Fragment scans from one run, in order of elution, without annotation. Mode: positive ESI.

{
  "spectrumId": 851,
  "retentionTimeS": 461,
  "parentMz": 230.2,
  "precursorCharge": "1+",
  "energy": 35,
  "mz": [84.9, 70.9, 212.2, 199.0, 189.0, 97.0, 213.1, 197.0, 173.0, 69.0, 155.1, 187.0, 147.2, 161.1, 202.2, 171.1, 211.1, 194.1],
  "abundance": [1000, 695, 642, 399, 269, 268, 253, 233, 225, 186, 184, 168, 161, 150, 141, 133, 132, 119]
}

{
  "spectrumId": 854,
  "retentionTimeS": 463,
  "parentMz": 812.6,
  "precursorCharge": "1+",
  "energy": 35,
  "mz": [752.5, 528.6, 628.1, 628.8, 506.6, 524.6, 754.0, 751.1, 753.3, 626.9, 629.4, 606.5, 550.5, 710.9, 527.7, 558.8, 526.8, 787.7],
  "abundance": [1000, 215, 207, 184, 168, 144, 113, 110, 107, 51, 42, 35, 32, 31, 28, 28, 25, 24]
}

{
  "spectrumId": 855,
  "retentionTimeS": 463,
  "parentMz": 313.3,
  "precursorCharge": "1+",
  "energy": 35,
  "mz": [257.2, 109.0, 299.1, 94.9, 281.3, 205.1, 295.3, 280.5, 294.6, 270.9, 148.9, 239.2, 102.9, 96.8, 263.4, 277.3, 123.0, 296.3],
  "abundance": [1000, 719, 718, 652, 622, 614, 516, 408, 368, 342, 307, 286, 275, 259, 258, 241, 227, 216]
}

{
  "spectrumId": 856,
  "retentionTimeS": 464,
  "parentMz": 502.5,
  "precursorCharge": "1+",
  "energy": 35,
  "mz": [264.3, 361.4, 256.3, 485.5, 265.3, 484.7, 247.3, 373.5, 483.7, 303.0, 443.5, 262.7, 263.6, 331.4, 429.6, 444.5, 319.3, 415.4],
  "abundance": [1000, 445, 233, 211, 169, 157, 94, 93, 86, 83, 79, 77, 77, 73, 72, 70, 68, 63]
}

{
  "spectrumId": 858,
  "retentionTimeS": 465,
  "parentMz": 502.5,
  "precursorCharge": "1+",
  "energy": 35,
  "mz": [264.3, 361.2, 256.3, 485.1, 443.3, 263.7, 265.3, 303.4, 483.7, 444.4, 317.3, 304.6, 474.7, 388.7, 279.3, 257.9, 331.5, 426.7],
  "abundance": [1000, 344, 226, 201, 170, 140, 109, 90, 78, 63, 60, 56, 50, 47, 44, 44, 42, 40]
}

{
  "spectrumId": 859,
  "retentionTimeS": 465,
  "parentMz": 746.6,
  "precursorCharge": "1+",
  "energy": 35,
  "mz": [604.6, 605.6, 494.7, 492.7, 522.8, 508.5, 495.8, 686.8, 520.6, 603.6, 494.0, 523.8, 521.7, 727.4, 563.6, 568.1, 509.6, 728.4],
  "abundance": [1000, 364, 260, 249, 206, 163, 160, 128, 106, 101, 84, 78, 73, 67, 49, 40, 38, 36]
}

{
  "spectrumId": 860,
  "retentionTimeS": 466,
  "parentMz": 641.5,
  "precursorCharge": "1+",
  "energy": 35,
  "mz": [401.4, 429.5, 359.3, 298.4, 402.4, 373.3, 339.3, 361.4, 430.5, 337.4, 303.3, 387.4, 299.4, 283.3, 270.3, 374.3, 326.4, 362.5],
  "abundance": [1000, 276, 270, 247, 236, 198, 83, 78, 78, 71, 69, 66, 56, 49, 47, 46, 45, 41]
}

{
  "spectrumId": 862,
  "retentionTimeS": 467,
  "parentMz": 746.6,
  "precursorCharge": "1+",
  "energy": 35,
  "mz": [604.6, 494.6, 508.6, 605.5, 520.6, 495.7, 522.7, 568.3, 492.8, 686.5, 603.9, 521.8, 591.9, 491.9, 478.3, 504.5, 518.7, 509.6],
  "abundance": [1000, 358, 217, 187, 168, 151, 132, 130, 111, 104, 102, 82, 82, 62, 53, 43, 43, 42]
}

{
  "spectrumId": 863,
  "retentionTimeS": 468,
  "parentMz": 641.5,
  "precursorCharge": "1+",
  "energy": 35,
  "mz": [401.4, 359.3, 429.4, 298.2, 373.3, 402.5, 387.3, 337.3, 339.4, 303.2, 360.4, 361.3, 374.4, 283.3, 270.3, 326.4, 430.4, 623.8],
  "abundance": [1000, 317, 267, 231, 230, 220, 87, 81, 77, 77, 76, 64, 62, 52, 47, 46, 38, 34]
}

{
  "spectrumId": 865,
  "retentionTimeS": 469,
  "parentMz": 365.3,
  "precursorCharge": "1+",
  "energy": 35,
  "mz": [307.4, 347.3, 323.4, 333.2, 230.2, 306.5, 305.4, 304.8, 151.1, 334.4, 262.9, 331.7, 322.5, 319.2, 332.5, 290.9, 308.4, 310.4],
  "abundance": [1000, 275, 149, 142, 128, 124, 82, 65, 55, 54, 52, 52, 48, 47, 46, 44, 42, 36]
}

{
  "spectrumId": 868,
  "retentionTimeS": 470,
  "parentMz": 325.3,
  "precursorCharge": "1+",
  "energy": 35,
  "mz": [283.2, 309.0, 307.3, 265.3, 289.4, 241.2, 306.3, 293.3, 279.1],
  "abundance": [1000, 194, 180, 146, 50, 32, 27, 21, 20]
}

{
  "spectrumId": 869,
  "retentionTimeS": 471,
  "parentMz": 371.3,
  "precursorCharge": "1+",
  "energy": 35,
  "mz": [311.3, 355.1, 312.3, 259.3, 129.0, 146.9, 241.0, 258.6, 352.5, 353.3, 110.9, 240.4, 313.2, 282.4, 324.5, 283.4],
  "abundance": [1000, 415, 211, 174, 174, 173, 84, 75, 73, 64, 37, 27, 25, 24, 24, 22]
}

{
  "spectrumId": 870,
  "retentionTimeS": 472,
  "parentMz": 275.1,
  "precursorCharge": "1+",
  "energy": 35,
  "mz": [256.2, 243.2, 257.2, 217.1, 244.2, 134.9, 191.1, 116.9, 215.1, 258.2, 247.3, 229.2, 204.8, 233.2, 162.8, 173.1, 122.8, 219.1],
  "abundance": [1000, 990, 623, 248, 247, 182, 167, 146, 140, 130, 114, 110, 107, 107, 104, 103, 98, 96]
}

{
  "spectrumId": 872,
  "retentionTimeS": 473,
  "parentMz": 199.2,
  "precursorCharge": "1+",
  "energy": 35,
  "mz": [110.9, 181.1, 167.1, 163.0, 68.9, 179.1, 138.8, 180.2, 85.9, 157.0, 145.1, 156.2, 153.1, 96.9, 143.1, 152.0, 171.1, 184.1],
  "abundance": [1000, 689, 120, 112, 104, 75, 75, 74, 60, 54, 51, 48, 40, 38, 36, 34, 34, 32]
}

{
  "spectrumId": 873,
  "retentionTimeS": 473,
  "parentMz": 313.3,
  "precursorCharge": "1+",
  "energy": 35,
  "mz": [295.2, 204.9, 281.2, 296.3, 271.1, 257.2, 299.2, 148.9, 253.2, 294.3, 280.4, 108.9, 123.1, 263.3, 298.3, 267.2, 94.9, 235.1],
  "abundance": [1000, 967, 686, 644, 569, 553, 487, 438, 348, 266, 238, 218, 205, 195, 172, 170, 155, 155]
}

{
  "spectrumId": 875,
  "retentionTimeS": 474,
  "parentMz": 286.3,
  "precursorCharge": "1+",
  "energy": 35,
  "mz": [268.3, 267.2, 269.2, 223.0, 224.9, 243.0, 161.0, 124.9, 253.1, 85.0, 187.0, 229.1, 244.2, 97.0, 189.0, 245.2, 271.2, 110.9],
  "abundance": [1000, 422, 379, 275, 271, 136, 113, 107, 100, 93, 73, 71, 69, 68, 63, 63, 55, 54]
}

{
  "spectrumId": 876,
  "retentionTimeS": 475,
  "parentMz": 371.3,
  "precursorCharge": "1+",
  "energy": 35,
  "mz": [311.3, 312.3, 355.0, 259.0, 128.8, 146.9, 241.0, 353.1, 110.9, 352.3, 283.4, 282.3, 324.4],
  "abundance": [1000, 237, 226, 215, 149, 108, 92, 83, 49, 38, 32, 26, 23]
}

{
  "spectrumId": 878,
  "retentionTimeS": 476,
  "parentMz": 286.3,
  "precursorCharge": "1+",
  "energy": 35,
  "mz": [268.4, 267.2, 269.4, 253.2, 223.0, 224.9, 85.0, 243.0, 124.8, 96.9, 245.0, 186.9, 160.9, 200.9, 251.2, 111.1, 271.1, 254.3],
  "abundance": [1000, 380, 271, 220, 195, 192, 149, 139, 132, 96, 74, 71, 64, 59, 54, 53, 49, 49]
}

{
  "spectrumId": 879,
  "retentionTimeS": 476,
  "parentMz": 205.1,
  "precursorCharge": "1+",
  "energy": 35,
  "mz": [149.0, 144.8, 162.7, 187.1, 176.8, 188.0, 186.1, 134.2, 146.9, 135.0, 161.1, 173.2, 175.1],
  "abundance": [1000, 866, 219, 126, 52, 46, 37, 36, 34, 33, 28, 27, 27]
}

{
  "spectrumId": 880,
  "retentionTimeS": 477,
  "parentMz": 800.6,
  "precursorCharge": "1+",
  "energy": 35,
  "mz": [757.6, 502.3, 740.7, 740.0, 520.5, 504.5, 538.5, 741.7, 659.7, 758.7, 524.4, 782.0, 546.9, 529.9, 768.8, 637.8, 677.7, 293.1],
  "abundance": [1000, 495, 396, 391, 252, 229, 218, 198, 191, 140, 103, 102, 87, 80, 75, 64, 59, 57]
}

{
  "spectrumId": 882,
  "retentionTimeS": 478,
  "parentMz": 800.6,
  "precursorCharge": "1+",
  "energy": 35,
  "mz": [757.6, 740.5, 502.4, 520.5, 538.5, 741.6, 659.7, 617.8, 622.8, 658.6, 781.7, 657.5, 758.6, 506.5, 546.8, 782.8, 534.9, 478.4],
  "abundance": [1000, 778, 675, 474, 441, 426, 174, 145, 115, 113, 104, 92, 87, 86, 79, 64, 64, 58]
}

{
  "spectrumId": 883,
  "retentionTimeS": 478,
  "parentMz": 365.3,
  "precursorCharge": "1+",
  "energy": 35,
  "mz": [307.3, 347.4, 230.3, 333.3, 323.5, 319.3, 346.5, 306.7, 329.3, 310.2, 305.2, 332.1, 322.7, 137.1, 321.3, 231.3, 293.4, 243.2],
  "abundance": [1000, 218, 201, 191, 113, 83, 77, 75, 74, 69, 64, 58, 55, 52, 50, 49, 45, 45]
}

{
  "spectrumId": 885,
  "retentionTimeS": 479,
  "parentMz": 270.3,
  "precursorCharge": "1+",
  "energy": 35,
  "mz": [84.9, 251.2, 252.2, 253.2, 210.0, 211.1, 233.3, 237.1, 99.0, 227.1, 209.4, 201.1, 223.1, 112.9, 185.0, 191.2, 110.9, 238.1],
  "abundance": [1000, 758, 541, 516, 415, 225, 200, 193, 172, 110, 100, 92, 90, 89, 85, 84, 82, 77]
}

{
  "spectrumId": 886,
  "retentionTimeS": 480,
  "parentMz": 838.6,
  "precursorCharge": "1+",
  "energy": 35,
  "mz": [777.5, 779.6, 778.7, 653.7, 652.7, 655.7, 554.7, 654.7, 776.4, 524.5, 506.5, 552.5, 769.7, 780.7, 725.2, 504.5, 526.6, 582.5],
  "abundance": [1000, 972, 573, 230, 152, 113, 112, 112, 108, 102, 85, 85, 43, 39, 34, 30, 29, 26]
}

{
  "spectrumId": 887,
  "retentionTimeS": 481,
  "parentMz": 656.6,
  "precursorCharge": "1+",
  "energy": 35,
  "mz": [401.3, 402.4, 429.4, 373.3, 298.3, 374.4, 403.3, 430.4, 270.3],
  "abundance": [1000, 214, 179, 158, 104, 47, 45, 37, 24]
}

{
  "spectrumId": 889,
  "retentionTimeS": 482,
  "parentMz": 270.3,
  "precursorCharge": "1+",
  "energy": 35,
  "mz": [84.8, 251.2, 252.2, 253.2, 210.0, 233.2, 98.4, 112.9, 99.1, 237.1, 201.2, 108.9, 223.1, 96.8, 127.0, 234.1, 211.2, 227.2],
  "abundance": [1000, 608, 287, 284, 224, 209, 116, 112, 103, 96, 81, 80, 77, 63, 62, 60, 59, 56]
}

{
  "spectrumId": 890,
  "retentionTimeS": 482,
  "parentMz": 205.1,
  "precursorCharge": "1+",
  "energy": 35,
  "mz": [144.8, 148.9, 163.0, 187.0, 147.0, 177.0, 186.1, 162.2, 121.0, 188.1, 135.0, 176.4],
  "abundance": [1000, 945, 205, 111, 63, 55, 41, 40, 33, 30, 27, 21]
}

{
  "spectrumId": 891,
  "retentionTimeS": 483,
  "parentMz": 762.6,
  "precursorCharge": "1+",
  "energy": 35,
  "mz": [478.5, 508.7, 524.1, 506.6, 522.6, 509.9, 524.7, 496.6, 743.0, 745.0, 536.9, 340.5, 639.8, 504.7, 494.7, 520.9, 521.8, 505.3],
  "abundance": [1000, 820, 579, 485, 454, 401, 357, 309, 288, 265, 158, 157, 152, 148, 146, 145, 144, 130]
}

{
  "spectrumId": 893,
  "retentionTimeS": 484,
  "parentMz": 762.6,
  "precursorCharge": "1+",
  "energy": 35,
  "mz": [508.7, 524.4, 478.5, 506.5, 522.4, 637.7, 639.7, 744.9, 621.6, 509.8, 742.7, 743.7, 494.9, 579.6, 523.1, 266.0, 745.9, 419.5],
  "abundance": [1000, 944, 640, 632, 323, 307, 249, 235, 228, 224, 217, 190, 188, 179, 169, 141, 132, 127]
}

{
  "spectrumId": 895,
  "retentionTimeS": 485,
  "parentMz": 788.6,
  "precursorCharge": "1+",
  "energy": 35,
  "mz": [729.6, 504.4, 524.4, 728.6, 503.6, 605.4, 506.4, 502.5, 478.4, 771.2, 496.5, 730.5, 523.7, 610.5, 603.5, 769.6, 683.7, 759.2],
  "abundance": [1000, 469, 418, 396, 277, 277, 198, 112, 107, 100, 78, 73, 72, 69, 61, 59, 52, 49]
}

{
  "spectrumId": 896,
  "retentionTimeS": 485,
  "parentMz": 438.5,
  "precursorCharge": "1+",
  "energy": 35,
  "mz": [284.3, 420.6, 419.3, 298.3, 421.7, 285.3, 405.5, 282.3, 326.5, 336.3, 312.5, 308.4, 396.7, 378.5, 340.4, 395.4, 406.4, 377.4],
  "abundance": [1000, 637, 430, 272, 215, 162, 148, 142, 137, 131, 119, 115, 112, 107, 92, 91, 88, 76]
}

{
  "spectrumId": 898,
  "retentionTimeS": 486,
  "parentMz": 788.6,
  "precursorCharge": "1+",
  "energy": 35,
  "mz": [504.4, 506.6, 524.5, 729.8, 728.6, 604.8, 605.7, 525.3, 610.8, 770.5, 742.7, 721.4, 394.2, 727.6, 500.3, 565.1, 522.0, 534.6],
  "abundance": [1000, 904, 652, 422, 301, 209, 180, 148, 84, 74, 67, 62, 58, 56, 53, 53, 50, 41]
}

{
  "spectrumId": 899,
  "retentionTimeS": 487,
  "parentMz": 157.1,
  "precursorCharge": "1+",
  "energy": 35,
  "mz": [114.9, 138.9, 102.0, 124.9, 111.0, 96.9, 143.0, 138.3, 115.9, 121.0, 128.0, 82.9, 81.0],
  "abundance": [1000, 474, 459, 127, 97, 60, 45, 44, 40, 37, 24, 22, 21]
}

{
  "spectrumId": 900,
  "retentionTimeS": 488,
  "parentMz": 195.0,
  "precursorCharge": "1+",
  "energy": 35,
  "mz": [116.8, 134.7, 152.7, 177.0, 162.9, 167.1, 132.9, 89.0, 160.9, 117.9, 158.9, 176.3],
  "abundance": [1000, 299, 130, 69, 65, 64, 55, 49, 39, 31, 22, 20]
}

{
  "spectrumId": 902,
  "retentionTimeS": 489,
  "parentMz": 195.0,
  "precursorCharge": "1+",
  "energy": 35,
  "mz": [116.8, 134.6, 152.7, 163.0, 177.0, 132.9, 88.9, 167.0, 160.9, 117.9, 158.8, 119.0],
  "abundance": [1000, 256, 123, 68, 59, 43, 40, 39, 34, 34, 21, 20]
}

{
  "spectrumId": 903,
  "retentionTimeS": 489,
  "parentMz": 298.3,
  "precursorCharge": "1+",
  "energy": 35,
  "mz": [279.3, 280.2, 281.2, 265.2, 255.2, 262.3, 237.2, 266.2, 253.2, 199.1, 238.3, 261.2, 133.0, 251.2, 211.0, 135.1, 95.0, 267.1],
  "abundance": [1000, 457, 405, 233, 222, 125, 122, 118, 113, 99, 95, 95, 89, 89, 81, 81, 77, 69]
}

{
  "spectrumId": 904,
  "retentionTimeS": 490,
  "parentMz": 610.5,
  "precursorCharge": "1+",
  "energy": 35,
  "mz": [498.5, 386.4, 499.5, 312.3, 452.5, 270.2, 254.3, 591.5, 368.4, 387.4, 240.3, 592.7],
  "abundance": [1000, 311, 111, 100, 92, 80, 62, 42, 39, 33, 27, 23]
}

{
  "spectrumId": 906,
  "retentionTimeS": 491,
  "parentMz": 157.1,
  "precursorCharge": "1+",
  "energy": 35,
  "mz": [114.9, 101.9, 139.0, 124.9, 129.0, 96.8, 111.0, 157.0, 111.9, 120.8, 115.8, 84.9],
  "abundance": [1000, 329, 326, 76, 73, 66, 52, 34, 33, 30, 23, 21]
}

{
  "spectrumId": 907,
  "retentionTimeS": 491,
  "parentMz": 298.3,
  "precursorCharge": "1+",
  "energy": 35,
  "mz": [279.2, 280.2, 265.2, 281.2, 261.2, 239.1, 257.0, 238.3, 177.0, 255.2, 262.4, 199.2, 221.3, 243.2, 254.3, 253.1, 247.2, 133.0],
  "abundance": [1000, 519, 464, 437, 217, 159, 136, 129, 125, 120, 114, 97, 97, 89, 88, 79, 79, 71]
}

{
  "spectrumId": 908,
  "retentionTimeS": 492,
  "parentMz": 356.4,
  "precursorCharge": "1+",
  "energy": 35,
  "mz": [338.4, 282.4, 339.3, 297.3, 311.5, 110.9, 283.4, 125.0, 310.8, 320.9, 139.0, 152.9, 286.3],
  "abundance": [1000, 180, 112, 58, 47, 40, 33, 29, 25, 25, 21, 21, 21]
}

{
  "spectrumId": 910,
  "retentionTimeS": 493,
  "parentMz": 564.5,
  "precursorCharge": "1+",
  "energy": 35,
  "mz": [279.1, 286.5, 204.8, 546.6, 545.5, 531.7, 270.3, 284.5, 287.4, 519.5, 547.4, 294.6, 506.9, 532.6, 521.6, 340.6, 505.6, 507.6],
  "abundance": [1000, 193, 142, 133, 86, 66, 64, 62, 51, 46, 44, 43, 39, 33, 27, 27, 26, 25]
}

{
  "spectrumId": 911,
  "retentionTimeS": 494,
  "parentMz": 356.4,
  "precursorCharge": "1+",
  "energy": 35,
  "mz": [338.4, 282.4, 339.3, 311.3, 297.3, 111.0, 337.4, 124.9, 268.5, 263.1, 283.3, 167.0, 281.7, 264.3],
  "abundance": [1000, 140, 127, 79, 62, 58, 50, 41, 34, 31, 31, 26, 23, 23]
}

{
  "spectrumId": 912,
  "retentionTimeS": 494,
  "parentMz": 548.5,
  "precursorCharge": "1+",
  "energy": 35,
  "mz": [270.3, 529.8, 530.8, 279.2],
  "abundance": [1000, 71, 63, 27]
}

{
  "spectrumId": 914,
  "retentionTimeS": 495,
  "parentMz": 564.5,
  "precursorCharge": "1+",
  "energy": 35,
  "mz": [279.1, 286.2, 205.0, 546.6, 270.3, 545.6, 287.4, 505.6, 271.4, 536.7, 547.5, 533.1, 507.4, 533.9, 503.6],
  "abundance": [1000, 229, 147, 103, 69, 67, 49, 37, 34, 32, 31, 31, 26, 26, 22]
}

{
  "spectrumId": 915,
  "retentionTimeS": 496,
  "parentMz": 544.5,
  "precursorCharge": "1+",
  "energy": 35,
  "mz": [286.3, 259.2, 258.4, 270.3, 184.9],
  "abundance": [1000, 218, 115, 70, 59]
}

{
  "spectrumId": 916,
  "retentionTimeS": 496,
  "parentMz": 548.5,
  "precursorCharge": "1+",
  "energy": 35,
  "mz": [270.3, 530.8, 529.7, 531.6, 287.5, 286.4],
  "abundance": [1000, 98, 58, 33, 25, 21]
}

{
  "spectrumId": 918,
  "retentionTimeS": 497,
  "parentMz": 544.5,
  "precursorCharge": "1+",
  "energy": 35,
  "mz": [286.3, 259.2, 258.5, 270.3, 184.8],
  "abundance": [1000, 282, 113, 58, 49]
}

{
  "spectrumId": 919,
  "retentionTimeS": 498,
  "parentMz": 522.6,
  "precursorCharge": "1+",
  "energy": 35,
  "mz": [310.3, 256.2, 284.2, 270.3, 228.3, 503.6, 282.3, 495.5, 504.7, 271.4, 338.4, 505.7, 200.2, 286.3, 465.4, 237.2, 285.3, 491.5],
  "abundance": [1000, 956, 951, 890, 741, 680, 533, 459, 368, 225, 225, 173, 170, 142, 134, 115, 103, 100]
}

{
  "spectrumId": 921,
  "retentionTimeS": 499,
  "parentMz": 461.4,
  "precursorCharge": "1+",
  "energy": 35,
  "mz": [429.4, 179.1, 443.3],
  "abundance": [1000, 41, 23]
}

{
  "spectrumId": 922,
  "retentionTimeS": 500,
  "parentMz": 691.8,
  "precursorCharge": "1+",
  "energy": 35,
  "mz": [466.6, 467.7, 494.7, 438.6, 495.7, 413.3, 439.6, 464.7, 468.8, 242.2, 301.2],
  "abundance": [1000, 338, 284, 219, 104, 101, 82, 60, 35, 24, 24]
}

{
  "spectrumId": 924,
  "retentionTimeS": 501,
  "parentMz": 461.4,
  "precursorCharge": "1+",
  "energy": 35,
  "mz": [429.4, 179.0, 443.4],
  "abundance": [1000, 39, 22]
}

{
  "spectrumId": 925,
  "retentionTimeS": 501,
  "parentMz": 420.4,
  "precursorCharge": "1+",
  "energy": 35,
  "mz": [286.3, 387.4, 321.2],
  "abundance": [1000, 37, 23]
}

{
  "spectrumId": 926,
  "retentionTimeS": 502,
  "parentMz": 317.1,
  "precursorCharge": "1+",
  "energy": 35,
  "mz": [259.2, 298.3, 257.2, 285.2, 299.2, 256.2, 272.3, 227.2, 275.0, 271.3, 105.9, 245.2, 281.3, 294.4, 295.0, 273.3, 260.1, 101.9],
  "abundance": [1000, 882, 844, 504, 486, 447, 423, 404, 360, 341, 311, 246, 241, 221, 197, 179, 177, 174]
}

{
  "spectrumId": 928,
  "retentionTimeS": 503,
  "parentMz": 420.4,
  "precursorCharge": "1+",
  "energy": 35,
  "mz": [286.3, 387.3, 388.4],
  "abundance": [1000, 38, 21]
}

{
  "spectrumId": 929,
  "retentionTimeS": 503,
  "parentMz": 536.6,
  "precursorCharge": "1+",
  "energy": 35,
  "mz": [284.3, 285.4, 518.7, 279.0, 266.3, 508.7, 519.7, 298.4, 256.3, 270.2, 517.5, 267.2, 228.2, 479.4, 509.8, 281.1, 286.5],
  "abundance": [1000, 166, 127, 89, 82, 64, 35, 35, 33, 32, 30, 24, 24, 23, 23, 22, 21]
}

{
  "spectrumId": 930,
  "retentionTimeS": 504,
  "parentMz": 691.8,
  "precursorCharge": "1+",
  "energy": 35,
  "mz": [466.6, 467.7, 494.7, 438.6, 413.3, 495.7, 439.6, 464.6, 468.7, 242.2, 301.3, 436.5],
  "abundance": [1000, 355, 276, 236, 114, 100, 81, 73, 55, 30, 23, 21]
}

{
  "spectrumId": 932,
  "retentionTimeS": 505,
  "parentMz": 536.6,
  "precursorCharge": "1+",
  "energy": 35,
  "mz": [284.3, 285.4, 518.7, 508.6, 279.0, 266.3, 298.4, 519.7, 517.6, 270.4, 503.3, 256.2, 509.8, 267.2, 286.3],
  "abundance": [1000, 151, 134, 109, 100, 63, 61, 54, 41, 35, 33, 30, 27, 23, 20]
}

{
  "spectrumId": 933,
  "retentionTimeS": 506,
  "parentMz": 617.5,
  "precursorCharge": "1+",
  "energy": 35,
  "mz": [361.3, 339.3, 335.3, 313.3, 286.3, 330.9, 305.2, 599.6, 478.6, 362.4, 598.6, 557.2, 585.4, 287.4, 340.4, 306.3, 314.3, 279.1],
  "abundance": [1000, 505, 368, 364, 357, 198, 177, 138, 130, 128, 101, 96, 80, 73, 72, 47, 45, 44]
}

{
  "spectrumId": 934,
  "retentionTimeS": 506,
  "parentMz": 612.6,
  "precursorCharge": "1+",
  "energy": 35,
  "mz": [286.3, 577.8, 327.1, 313.2, 339.4, 595.5, 521.8, 270.3, 326.5, 593.6, 499.6, 287.4, 283.4, 264.4, 262.5, 594.5, 522.8, 251.0],
  "abundance": [1000, 1000, 944, 846, 833, 635, 498, 345, 264, 203, 202, 200, 197, 192, 175, 156, 148, 135]
}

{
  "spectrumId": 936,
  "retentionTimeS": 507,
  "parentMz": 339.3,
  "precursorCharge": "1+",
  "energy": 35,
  "mz": [321.4, 265.2, 303.4, 247.2, 320.6, 135.1, 307.3, 149.0, 281.3, 120.9, 297.2, 322.4, 266.3, 151.1, 108.9, 122.9, 177.1, 304.4],
  "abundance": [1000, 621, 521, 321, 281, 245, 220, 195, 175, 162, 154, 138, 129, 123, 99, 94, 93, 89]
}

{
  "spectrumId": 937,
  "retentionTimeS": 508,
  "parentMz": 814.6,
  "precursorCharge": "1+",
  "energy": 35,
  "mz": [754.7, 753.7, 795.8, 755.7, 630.7, 629.7, 753.0, 794.8, 628.5, 530.5, 524.2, 502.4, 534.5, 552.3, 506.6, 631.7, 608.8, 608.1],
  "abundance": [1000, 784, 319, 220, 215, 209, 190, 186, 111, 67, 62, 58, 56, 54, 42, 41, 39, 34]
}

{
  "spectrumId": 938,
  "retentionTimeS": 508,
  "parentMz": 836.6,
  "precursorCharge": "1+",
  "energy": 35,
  "mz": [777.6, 653.7, 776.8, 775.7, 778.6, 652.9, 775.1, 651.8, 654.7, 631.7],
  "abundance": [1000, 631, 526, 338, 177, 173, 137, 102, 100, 54]
}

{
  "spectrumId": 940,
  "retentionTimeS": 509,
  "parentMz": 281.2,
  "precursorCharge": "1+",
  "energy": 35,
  "mz": [205.9, 205.0, 148.9, 150.0, 263.2, 225.2, 249.2, 207.0, 239.2, 221.1, 245.1, 168.1, 223.2, 151.0, 262.2, 147.0, 235.2, 156.1],
  "abundance": [1000, 683, 448, 439, 373, 347, 243, 134, 129, 112, 108, 89, 83, 79, 68, 62, 60, 58]
}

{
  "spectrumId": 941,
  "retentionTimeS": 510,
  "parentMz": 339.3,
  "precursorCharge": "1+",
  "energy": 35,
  "mz": [321.3, 303.4, 265.3, 247.3, 135.0, 121.0, 320.5, 307.2, 149.0, 296.9, 109.0, 163.1, 191.0, 177.2, 322.3, 279.2, 107.0, 111.0],
  "abundance": [1000, 556, 545, 254, 252, 214, 210, 204, 191, 188, 138, 137, 128, 108, 106, 103, 91, 84]
}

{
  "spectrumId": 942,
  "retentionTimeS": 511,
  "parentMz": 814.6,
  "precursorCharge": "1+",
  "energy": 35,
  "mz": [753.8, 754.6, 795.7, 755.6, 630.7, 629.6, 502.4, 794.7, 628.7, 796.9, 631.6, 752.6, 530.4, 770.3, 506.5, 793.8, 771.3, 524.7],
  "abundance": [1000, 815, 684, 401, 374, 234, 226, 171, 119, 109, 96, 92, 90, 72, 64, 55, 53, 50]
}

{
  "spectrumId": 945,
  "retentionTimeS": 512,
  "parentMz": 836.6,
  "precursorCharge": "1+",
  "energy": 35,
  "mz": [777.7, 653.7, 776.8, 775.7, 652.8, 778.7, 651.7, 654.7, 774.8, 631.7],
  "abundance": [1000, 583, 403, 386, 165, 133, 112, 80, 48, 46]
}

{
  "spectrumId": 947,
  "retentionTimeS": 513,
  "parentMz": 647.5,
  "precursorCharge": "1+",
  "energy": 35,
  "mz": [441.3, 591.5, 385.3, 347.2, 592.6, 442.3, 329.2, 291.1, 235.0, 535.4, 386.3, 423.3, 479.3, 367.2, 330.2, 273.1, 348.2, 536.5],
  "abundance": [1000, 588, 363, 255, 204, 203, 184, 173, 128, 82, 78, 58, 45, 38, 36, 36, 32, 25]
}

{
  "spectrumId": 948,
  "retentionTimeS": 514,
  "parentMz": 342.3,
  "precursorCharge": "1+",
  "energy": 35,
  "mz": [283.2, 284.3, 325.2, 287.1, 324.4, 299.2, 323.2, 231.0, 281.3, 301.2, 309.2, 286.5, 285.4, 300.1],
  "abundance": [1000, 198, 133, 96, 86, 59, 55, 49, 35, 33, 33, 29, 28, 27]
}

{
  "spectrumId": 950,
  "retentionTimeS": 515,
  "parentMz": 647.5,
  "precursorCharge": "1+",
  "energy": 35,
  "mz": [441.3, 591.5, 385.3, 347.2, 442.4, 592.5, 329.2, 291.1, 235.1, 535.5, 386.4, 423.2, 479.4, 273.1, 348.3, 367.3, 330.3, 292.2],
  "abundance": [1000, 605, 373, 260, 204, 193, 188, 180, 131, 81, 79, 64, 54, 41, 39, 35, 28, 24]
}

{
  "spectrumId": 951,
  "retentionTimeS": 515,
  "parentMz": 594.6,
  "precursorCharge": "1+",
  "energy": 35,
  "mz": [576.6, 538.7, 284.4, 256.4, 309.5, 520.7, 518.7, 286.4],
  "abundance": [1000, 367, 67, 51, 38, 27, 22, 22]
}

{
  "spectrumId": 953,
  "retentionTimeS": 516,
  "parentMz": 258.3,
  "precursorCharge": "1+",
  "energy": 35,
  "mz": [240.2, 84.8, 96.9, 82.9, 241.3, 99.0, 239.3, 111.0, 185.0, 199.1, 190.9, 98.2, 215.1, 227.1, 113.0, 201.0, 197.0, 225.1],
  "abundance": [1000, 495, 239, 169, 169, 86, 66, 62, 60, 42, 32, 32, 30, 28, 25, 24, 24, 23]
}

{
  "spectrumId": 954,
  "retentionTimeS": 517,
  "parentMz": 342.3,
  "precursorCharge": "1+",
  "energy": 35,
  "mz": [283.2, 284.4, 287.0, 325.2, 299.1, 309.2, 230.9, 323.2, 282.3, 324.5, 281.1, 285.4, 297.1],
  "abundance": [1000, 162, 116, 95, 84, 56, 52, 41, 41, 40, 36, 24, 24]
}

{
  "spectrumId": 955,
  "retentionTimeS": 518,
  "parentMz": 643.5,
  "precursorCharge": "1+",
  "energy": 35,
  "mz": [402.5, 401.4, 624.6, 286.2, 361.3, 359.4, 387.3, 430.4, 339.4, 388.4, 374.4, 429.4, 373.3, 403.4, 625.7, 298.3, 578.7, 270.3],
  "abundance": [1000, 959, 588, 525, 464, 449, 431, 415, 275, 202, 191, 180, 173, 166, 156, 148, 145, 122]
}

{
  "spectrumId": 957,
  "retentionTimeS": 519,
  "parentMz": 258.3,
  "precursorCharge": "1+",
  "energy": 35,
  "mz": [240.3, 85.0, 97.0, 82.9, 241.2, 99.0, 185.0, 239.2, 111.0, 199.1, 84.3, 112.8, 122.8, 197.1, 201.0, 85.8],
  "abundance": [1000, 391, 204, 165, 102, 76, 53, 45, 39, 37, 35, 31, 27, 23, 22, 20]
}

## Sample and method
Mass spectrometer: Thermo LTQ XL
Sample: run type: pooled QC; chromatography: Reversed phase; Agilent Pursuit 5 C18 (150 x 2.1mm, 5um); material: Blood (plasma)
Data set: Development of Novel Pancreatic Cancer Diagnostic Biomarkers via Lipidomic Profiling - Untargeted metabolomics in mice plasma
Repository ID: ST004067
